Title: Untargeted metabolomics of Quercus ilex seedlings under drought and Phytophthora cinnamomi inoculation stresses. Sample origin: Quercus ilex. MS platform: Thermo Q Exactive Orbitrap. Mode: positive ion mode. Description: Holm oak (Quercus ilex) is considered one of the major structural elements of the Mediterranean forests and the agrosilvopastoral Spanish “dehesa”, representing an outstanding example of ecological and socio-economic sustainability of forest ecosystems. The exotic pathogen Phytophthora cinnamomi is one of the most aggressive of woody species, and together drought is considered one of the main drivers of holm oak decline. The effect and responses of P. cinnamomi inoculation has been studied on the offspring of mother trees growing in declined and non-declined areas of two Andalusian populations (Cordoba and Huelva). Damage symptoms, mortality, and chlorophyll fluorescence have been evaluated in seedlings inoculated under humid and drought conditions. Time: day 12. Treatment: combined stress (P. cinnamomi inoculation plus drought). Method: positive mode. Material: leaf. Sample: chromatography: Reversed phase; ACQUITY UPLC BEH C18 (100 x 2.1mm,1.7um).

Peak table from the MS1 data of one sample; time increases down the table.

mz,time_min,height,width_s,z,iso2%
547.178,5.49,2.8e6,4,1,-
363.143,5.49,2.6e6,4,1,-
447.162,5.49,2.1e6,3,-,-
279.120,5.49,1.6e6,3,-,-
147.044,5.49,1.3e6,11,-,-
495.183,5.49,1.3e6,4,-,-
265.141,5.49,1.1e6,10,-,-
475.178,5.49,1.1e6,3,-,-
341.157,5.49,1.0e6,4,-,-
542.223,5.49,8.3e5,3,-,-
409.183,5.50,3.2e6,3,-,-
364.196,5.50,2.3e6,4,1,-
677.262,5.50,1.8e6,3,1,-
162.091,5.50,1.3e6,3,-,-
383.131,5.51,3.7e6,4,1,-
233.078,5.51,2.9e6,3,-,-
725.262,5.51,2.4e6,3,-,-
378.175,5.51,1.9e6,4,-,-
325.128,5.51,1.8e6,4,-,-
447.222,5.51,1.5e6,6,-,-
199.096,5.51,1.1e6,3,-,-
443.190,5.53,4.9e6,3,1,-
263.127,5.53,4.6e6,3,-,-
361.164,5.53,3.8e6,4,-,-
465.173,5.53,3.1e6,3,-,-
575.209,5.53,2.2e6,3,-,-
233.117,5.53,1.8e6,3,-,-
389.178,5.53,1.2e6,4,-,-
343.138,5.53,8.5e5,5,-,-
397.164,5.54,4.5e6,6,1,-
579.220,5.54,3.5e6,5,1,8
435.162,5.54,9.5e5,6,-,-
402.184,5.54,8.8e5,3,2,-
571.199,5.55,3.0e6,3,-,-
207.102,5.55,2.1e6,7,-,-
136.989,5.55,2.0e6,158,-,-
415.174,5.55,1.9e6,5,1,-
289.070,5.55,1.8e6,3,-,-
482.259,5.55,1.4e6,4,-,-
221.153,5.55,1.1e6,5,-,-
303.013,5.57,7.9e6,6,1,-
597.230,5.57,7.4e6,6,1,8
449.071,5.57,6.3e6,3,1,-
151.075,5.57,6.2e6,4,1,-
311.149,5.57,4.9e6,8,-,-
329.159,5.57,3.8e6,5,1,-
175.148,5.57,2.8e6,4,-,-
471.053,5.57,2.6e6,4,1,-
601.118,5.57,2.4e6,3,-,-
211.130,5.57,2.0e6,6,-,-
155.106,5.57,1.5e6,4,-,-
339.189,5.57,1.5e6,3,-,-
251.161,5.57,1.3e6,4,-,-
385.164,5.57,1.2e6,6,-,-
623.100,5.57,1.1e6,2,-,-
387.201,5.57,1.1e6,4,-,-
285.180,5.57,9.5e5,3,-,-
455.211,5.57,8.6e5,3,-,-
539.227,5.57,8.3e5,6,-,-
348.201,5.58,4.2e6,3,-,-
211.169,5.58,2.0e6,4,-,-
517.225,5.58,2.0e6,8,1,-
200.143,5.58,1.9e6,3,-,-
415.157,5.58,1.8e6,4,-,-
533.220,5.58,1.6e6,4,-,-
461.162,5.58,1.5e6,4,-,-
376.232,5.58,1.1e6,6,-,-
303.049,5.60,8.0e6,4,1,-
433.167,5.60,7.5e6,3,1,-
501.193,5.60,4.7e6,5,1,-
585.274,5.60,2.9e6,4,-,-
471.183,5.60,1.9e6,3,1,-
521.201,5.60,1.8e6,3,-,-
139.112,5.61,6.8e6,3,1,-
107.085,5.61,4.8e6,6,-,-
270.206,5.61,4.4e6,4,1,-
411.198,5.61,2.3e6,5,-,-
301.034,5.61,2.0e6,4,-,-
255.090,5.61,1.8e6,3,-,-
507.183,5.61,1.7e6,5,1,-
93.070,5.61,1.3e6,4,-,-
545.162,5.61,1.2e6,5,-,-
253.141,5.61,1.1e6,6,-,-
406.243,5.61,1.0e6,3,-,-
133.065,5.61,8.8e5,11,-,-
479.212,5.61,8.8e5,4,-,-
309.101,5.61,8.3e5,4,-,-
137.059,5.62,5.6e6,4,1,-
87.080,5.62,5.3e6,187,-,-
179.106,5.62,1.9e6,4,-,-
171.138,5.62,1.5e6,4,-,-
339.767,5.62,1.4e6,3,-,-
424.277,5.62,8.3e5,3,-,-
227.127,5.64,7.6e6,3,-,-
601.209,5.64,5.5e6,3,1,-
225.112,5.64,3.0e6,4,-,-
247.094,5.64,2.1e6,3,-,-
515.188,5.64,1.8e6,3,1,-
525.157,5.64,1.1e6,3,-,-
293.102,5.64,1.0e6,6,-,-
